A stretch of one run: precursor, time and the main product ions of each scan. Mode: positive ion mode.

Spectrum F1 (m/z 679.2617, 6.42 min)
**big peaks [> 30 %]** 337.1028	365.1350	366.1390
**mid-size peaks [5–30 %]** 164.9342	228.7850	337.0320	337.0697	338.1110	338.8300	364.9973	365.0857	368.1472	550.6458	677.0595

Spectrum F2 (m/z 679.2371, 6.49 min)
**big peaks [> 30 %]** 337.1039	365.1373	366.1383
**mid-size peaks [5–30 %]** 338.1053	367.1481	508.4959	677.4192
**small peaks [≤ 5 %]** 97.0625	356.8186	382.8484	442.7263	470.1407	605.1936	677.2692

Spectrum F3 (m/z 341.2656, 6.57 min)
**big peaks [> 30 %]** 163.0745	341.2679
**mid-size peaks [5–30 %]** 105.0337	157.0672	234.0864	296.8823	339.1090
**small peaks [≤ 5 %]** 133.0833	144.9333	221.1043	281.2476	297.9893	306.8766	319.9751

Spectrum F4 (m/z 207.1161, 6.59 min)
**big peaks [> 30 %]** 83.0589	148.0853	165.1174	166.0996	204.0369
**mid-size peaks [5–30 %]** 124.0831	133.0971	134.0092	164.0631	190.0912

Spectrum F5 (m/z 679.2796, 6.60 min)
**big peaks [> 30 %]** 337.1042	365.1355
**mid-size peaks [5–30 %]** 337.0646	365.0916	366.1407
**small peaks [≤ 5 %]** 181.2232	216.2212	289.0234	338.1093	341.2537	367.1474	371.0763	382.0548	677.3929

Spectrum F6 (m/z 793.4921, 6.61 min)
**big peaks [> 30 %]** 793.4871
**mid-size peaks [5–30 %]** 164.9293	175.1325	247.0470	284.8841	287.0177	306.8344	337.0757	498.7655	573.3643	600.1179	731.5010	748.5035	789.5424

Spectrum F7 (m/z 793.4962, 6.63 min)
**big peaks [> 30 %]** 793.4988
**mid-size peaks [5–30 %]** 87.0434	177.1051	183.0653	266.8724	279.0193	366.8861	370.2325	380.8874	747.4670	747.5110	748.4879	789.5455	790.4742

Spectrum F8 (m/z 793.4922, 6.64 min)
**big peaks [> 30 %]** 793.4931
**mid-size peaks [5–30 %]** 201.1584	337.1094	473.2651	502.8056	538.2951	609.0092	692.8492	747.3768	747.4891	748.4813	749.9717	789.5392	790.4960

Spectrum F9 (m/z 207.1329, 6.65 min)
**big peaks [> 30 %]** 165.1165
**mid-size peaks [5–30 %]** 83.0595	105.0337	124.0852	127.9998	143.9980	148.0854	166.0960	178.9984

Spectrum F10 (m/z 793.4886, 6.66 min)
**big peaks [> 30 %]** 793.4949
**mid-size peaks [5–30 %]** 87.0449	185.1854	198.0858	203.0621	245.1569	292.9086	338.1162	553.9766	604.8859	664.8778	747.4933	748.4832	789.5355

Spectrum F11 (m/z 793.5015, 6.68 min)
**big peaks [> 30 %]** 793.4899
**mid-size peaks [5–30 %]** 294.8941	294.9873	385.1753	415.8062	451.0441	479.0804	647.3979	647.4415	689.4477	747.4855	753.5688	778.4068	791.5108

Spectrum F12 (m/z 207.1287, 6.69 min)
**big peaks [> 30 %]** 148.0876	165.1130
**mid-size peaks [5–30 %]** 84.0447	105.0336	148.0567	149.0719	149.0893	150.0944	165.0640	166.0935	189.1246

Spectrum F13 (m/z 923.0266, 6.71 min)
**big peaks [> 30 %]** 247.9341	565.9673	677.9802	789.9916
**mid-size peaks [5–30 %]** 245.9362	256.9618	319.9325	321.9285	339.9442	341.9380	433.9432	453.9425	678.9760	791.0084

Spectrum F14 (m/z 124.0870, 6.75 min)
**big peaks [> 30 %]** 124.0372	124.0879
**mid-size peaks [5–30 %]** 123.0915

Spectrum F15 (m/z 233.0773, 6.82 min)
**big peaks [> 30 %]** 233.0776
**mid-size peaks [5–30 %]** 105.0300	110.0736	123.0798	179.1074	216.0565

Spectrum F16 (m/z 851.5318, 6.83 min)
**big peaks [> 30 %]** 808.0073	851.5374
**mid-size peaks [5–30 %]** 145.0832	181.0771	300.2773	533.2147	540.8923	559.1084	610.6295	725.1873	805.5250	847.5813	848.5988	849.6053

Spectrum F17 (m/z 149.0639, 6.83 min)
**big peaks [> 30 %]** 105.0340
**mid-size peaks [5–30 %]** 80.9476	106.0204

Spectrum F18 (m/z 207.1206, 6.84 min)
**big peaks [> 30 %]** 124.0890	148.0879	165.1142
**mid-size peaks [5–30 %]** 149.0708	166.0982	197.0079

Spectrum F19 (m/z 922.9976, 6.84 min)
**big peaks [> 30 %]** 677.9774	789.9913	923.0106
**mid-size peaks [5–30 %]** 229.9247	232.9220	247.9325	321.9313	453.9496	543.9566	545.9572	565.9632	657.9706	678.9849	790.9902

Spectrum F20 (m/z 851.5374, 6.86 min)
**big peaks [> 30 %]** 851.5376
**mid-size peaks [5–30 %]** 133.0997	509.6029	805.5297	807.5574	808.0038	847.5833	848.5986	849.3870
**small peaks [≤ 5 %]** 126.0592	241.0966	293.0963	444.8812	837.1872

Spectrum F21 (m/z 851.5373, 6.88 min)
**big peaks [> 30 %]** 851.5297
**mid-size peaks [5–30 %]** 164.9303	538.9799	805.5280	807.9967
**small peaks [≤ 5 %]** 284.1644	410.8602	474.2763	615.2919	655.9694	675.8035	675.9780	723.2961	847.5789

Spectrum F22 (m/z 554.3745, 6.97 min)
**big peaks [> 30 %]** 554.3708
**mid-size peaks [5–30 %]** 89.0607	117.0878	120.0249	123.0383	142.9543	242.2876	262.8749	273.1852	318.8558	335.9242	337.1050	491.0178	551.6257

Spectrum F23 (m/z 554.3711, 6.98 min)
**big peaks [> 30 %]** 164.9306	554.3762
**mid-size peaks [5–30 %]** 149.0533	157.1050	233.1835	242.2879	337.1006	338.1048	385.0502	447.2877	537.0012	537.4980	551.6274	552.6268

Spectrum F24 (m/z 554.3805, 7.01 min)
**big peaks [> 30 %]** 87.0446	89.0662	142.9508	213.0415	233.1830	242.2846	244.1644	337.1074	338.1058	381.3606	490.7446	510.0053	543.3675	551.3754

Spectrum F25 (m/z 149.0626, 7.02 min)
**big peaks [> 30 %]** 149.0587
**mid-size peaks [5–30 %]** 105.0321
**small peaks [≤ 5 %]** 89.6142	106.0380

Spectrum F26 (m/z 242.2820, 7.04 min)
**big peaks [> 30 %]** 242.2850
**mid-size peaks [5–30 %]** 85.1013	142.9481
**small peaks [≤ 5 %]** 99.0804	99.1199	105.0313	106.0365

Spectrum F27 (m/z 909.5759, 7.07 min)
**big peaks [> 30 %]** 909.5817
**mid-size peaks [5–30 %]** 203.1398	365.1335	805.5260	863.5641	864.5728	872.9036	905.6304	906.6284
**small peaks [≤ 5 %]** 280.1923	551.6985	558.4720	817.5867	905.5373

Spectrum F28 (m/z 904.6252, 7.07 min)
**big peaks [> 30 %]** 87.0441	164.9318	863.5688	904.6158
**mid-size peaks [5–30 %]** 145.0807	203.1278	288.9046	319.2108	365.1338	382.8764	472.1465	501.9313	739.6534	810.0381

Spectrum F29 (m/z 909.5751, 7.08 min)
**big peaks [> 30 %]** 909.5782
**mid-size peaks [5–30 %]** 87.0458	863.5701
**small peaks [≤ 5 %]** 178.9191	338.0530	357.1815	583.0250	686.9459	784.4841	807.5525	864.5879	905.6245	906.6264	907.6185

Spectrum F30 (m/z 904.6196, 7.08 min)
**big peaks [> 30 %]** 87.0446	863.6021	904.6222
**mid-size peaks [5–30 %]** 139.0331	186.8958	243.0542	300.8601	337.0990	460.7599	478.2971	502.2746	547.1759	604.3851	898.0649

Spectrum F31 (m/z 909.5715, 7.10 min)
**big peaks [> 30 %]** 909.5721
**mid-size peaks [5–30 %]** 138.1708	564.7342	800.2509	863.5656	905.6252
**small peaks [≤ 5 %]** 164.9149	241.1050	393.1708	488.1447	685.9017	864.5324	896.2330	906.6382

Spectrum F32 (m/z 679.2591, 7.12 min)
**big peaks [> 30 %]** 337.1046	365.1372
**mid-size peaks [5–30 %]** 142.9470	338.1063	366.1392
**small peaks [≤ 5 %]** 129.0805	183.9687	233.1692	243.0934	317.1749	367.1127	497.0625	572.7081	605.7805

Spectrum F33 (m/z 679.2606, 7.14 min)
**big peaks [> 30 %]** 337.1049	365.1368
**mid-size peaks [5–30 %]** 338.1080	366.1394	677.3912	677.4932
**small peaks [≤ 5 %]** 164.9217	168.0584	189.9288	337.0172	337.0526	366.8392	464.3204	464.7703

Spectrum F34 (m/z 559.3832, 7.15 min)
**big peaks [> 30 %]** 559.3829
**mid-size peaks [5–30 %]** 117.0923	155.0000	172.9556	242.0746	242.2762	243.2855	297.0723	338.1144	341.0319	365.2568	368.8304	455.1047	556.9905

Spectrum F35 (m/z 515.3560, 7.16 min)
**big peaks [> 30 %]** 515.3566
**mid-size peaks [5–30 %]** 262.9089	278.0032	337.1106	392.8746	419.0653	449.5186
**small peaks [≤ 5 %]** 117.0754	118.9751	189.0070	190.7970	363.1630	366.1475	479.1447

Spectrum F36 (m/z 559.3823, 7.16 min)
**big peaks [> 30 %]** 559.3815
**mid-size peaks [5–30 %]** 87.0464	117.0906	175.1310	192.9565	204.1582	232.1325	235.1868	250.1173	293.2943	337.1077	434.8027	462.8372	541.4080

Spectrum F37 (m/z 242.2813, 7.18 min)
**big peaks [> 30 %]** 81.0670	85.1001
**mid-size peaks [5–30 %]** 99.1197	142.9519	181.1011

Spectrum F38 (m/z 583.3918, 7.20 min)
**big peaks [> 30 %]** 583.3937
**mid-size peaks [5–30 %]** 117.0907	133.0893	142.9496	164.9150	215.1434	365.1287	371.2241	389.2506	457.9738	511.3916	549.3726	572.8986	580.6188

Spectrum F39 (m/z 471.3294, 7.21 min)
**big peaks [> 30 %]** 251.0461	471.3326
**mid-size peaks [5–30 %]** 111.1072	185.0972	235.1388	238.9500	307.1016	363.1667	419.2404	424.8291	454.0564	463.2831	468.5498	469.3196

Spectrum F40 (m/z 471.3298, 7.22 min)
**big peaks [> 30 %]** 471.3270
**mid-size peaks [5–30 %]** 117.0905	142.9472	230.2805	251.0505	261.0823	262.9077	334.9858	351.9654	363.1714	392.8532	468.4601	468.5515	469.3136

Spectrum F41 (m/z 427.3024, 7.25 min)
**big peaks [> 30 %]** 427.3034
**mid-size peaks [5–30 %]** 109.1037	123.0734	126.0138	184.1328	282.2840	283.1049	362.0543	425.0814
**small peaks [≤ 5 %]** 147.1149	190.9575	280.9479	355.0374	385.2726

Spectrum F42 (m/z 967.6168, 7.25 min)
**big peaks [> 30 %]** 967.6205
**mid-size peaks [5–30 %]** 87.0444	316.1622	482.7681	578.4356	592.9211	604.4360	880.5204	886.0575	921.6242	951.0125	963.6529	964.5943	965.2919

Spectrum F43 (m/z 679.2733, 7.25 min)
**big peaks [> 30 %]** 337.1068	365.1366
**mid-size peaks [5–30 %]** 115.0077	243.1061	338.1058	339.1135	366.1398	367.1412
**small peaks [≤ 5 %]** 113.1355	275.8359	276.3342	358.8186	561.0356	582.8672

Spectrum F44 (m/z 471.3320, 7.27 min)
**big peaks [> 30 %]** 471.3291
**mid-size peaks [5–30 %]** 84.0737	154.9055	164.9298	236.9963	251.0518	262.9059	265.0092	307.1054	350.9004	363.1695	373.1981	405.1915	451.1147

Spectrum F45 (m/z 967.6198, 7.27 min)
**big peaks [> 30 %]** 967.6138
**mid-size peaks [5–30 %]** 87.0447	963.6628
**small peaks [≤ 5 %]** 279.1215	336.8522	391.2634	506.8173	561.0750	744.6057	844.0331	869.6707	921.5959	922.6313	964.7233

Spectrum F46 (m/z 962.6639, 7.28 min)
**big peaks [> 30 %]** 87.0416	962.6634
**mid-size peaks [5–30 %]** 133.0742	304.8747	337.1049	339.1118	529.7485	531.2615	816.1002	821.0590	865.5828	921.6202	922.6210	959.4487

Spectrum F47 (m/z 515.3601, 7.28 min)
**big peaks [> 30 %]** 515.3569
**mid-size peaks [5–30 %]** 186.9131	233.0720	294.0407	337.1042	339.3133	346.8647	353.2600	365.1378	381.1194	419.2198	450.8995	453.2902	475.3020

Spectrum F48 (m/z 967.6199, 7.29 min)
**big peaks [> 30 %]** 967.6213
**mid-size peaks [5–30 %]** 963.6596	964.6692
**small peaks [≤ 5 %]** 87.0451	183.0692	198.0883	250.8958	323.7466	452.8456	453.0551	463.0713	647.3359	672.3567	921.6289

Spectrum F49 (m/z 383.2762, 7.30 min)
**big peaks [> 30 %]** 383.2778
**mid-size peaks [5–30 %]** 87.0443	164.9302	176.9798	292.9059	337.1787	359.2182	381.1393	381.3335
**small peaks [≤ 5 %]** 150.9788	203.8990	322.8163	339.8546	381.6972

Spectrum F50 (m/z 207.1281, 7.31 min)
**big peaks [> 30 %]** 165.1138	207.1252
**mid-size peaks [5–30 %]** 84.0423	124.0877	138.9792	148.0844	166.0967	183.0468
**small peaks [≤ 5 %]** 149.0950

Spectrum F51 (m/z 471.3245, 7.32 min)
**big peaks [> 30 %]** 87.0432	144.0676	149.0565	179.0806	190.1194	251.0345	286.8491	307.1061	336.8372	363.1655	368.3506	468.4885	468.5217	469.3249

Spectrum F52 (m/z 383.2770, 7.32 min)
**big peaks [> 30 %]** 383.2752
**mid-size peaks [5–30 %]** 164.9269	244.8950	284.8958	370.8548	381.1975
**small peaks [≤ 5 %]** 87.0396	249.1413	366.8000	381.1265	381.2893

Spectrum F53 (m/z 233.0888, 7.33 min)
**big peaks [> 30 %]** 169.9359	174.0060	187.9584	193.9078	194.0234	210.9478

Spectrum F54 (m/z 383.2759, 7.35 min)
**big peaks [> 30 %]** 383.2750
**mid-size peaks [5–30 %]** 89.0623	109.0969	128.1039	153.0964	241.0479	259.0352	284.8729	374.0699	380.8303	380.8945	381.1365	381.2292
**small peaks [≤ 5 %]** 304.2687

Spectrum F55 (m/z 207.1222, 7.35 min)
**big peaks [> 30 %]** 165.1132	207.1231
**mid-size peaks [5–30 %]** 83.0554	101.0576	109.0388	148.0854	167.1034
**small peaks [≤ 5 %]** 138.9852	147.0917	164.1170	166.1008

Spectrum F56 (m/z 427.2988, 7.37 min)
**big peaks [> 30 %]** 94.0720	154.9998	177.0502	293.1372	425.2900
**mid-size peaks [5–30 %]** 244.8701	262.9011	425.2071

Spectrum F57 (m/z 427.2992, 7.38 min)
**big peaks [> 30 %]** 427.3051
**mid-size peaks [5–30 %]** 96.9969	233.0599	233.0817	264.8591	326.9323	328.8883	413.2993	425.1598	425.2268	425.3338
**small peaks [≤ 5 %]** 203.9753	250.9832	371.1371

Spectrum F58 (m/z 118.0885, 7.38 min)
**big peaks [> 30 %]** 118.0865
**mid-size peaks [5–30 %]** 94.9409

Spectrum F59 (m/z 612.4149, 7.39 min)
**big peaks [> 30 %]** 612.4111
**mid-size peaks [5–30 %]** 87.0419	115.0744	117.0894	175.1353	255.1601	273.1871	314.8668	337.1039	552.7331	604.9999	610.4532
**small peaks [≤ 5 %]** 186.1230	453.1669

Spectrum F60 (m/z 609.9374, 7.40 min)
**big peaks [> 30 %]** 99.0627	117.0910	186.1279	233.0482	233.1710	237.9966	268.9371	337.1009	371.2647	436.6756	545.0106	559.0231	602.9257	609.9446

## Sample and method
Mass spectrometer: maXis
Study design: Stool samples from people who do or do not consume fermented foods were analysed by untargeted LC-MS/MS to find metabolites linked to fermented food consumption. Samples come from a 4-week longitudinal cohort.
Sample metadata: run type: blank
Dataset: Danone fermentation study
MassIVE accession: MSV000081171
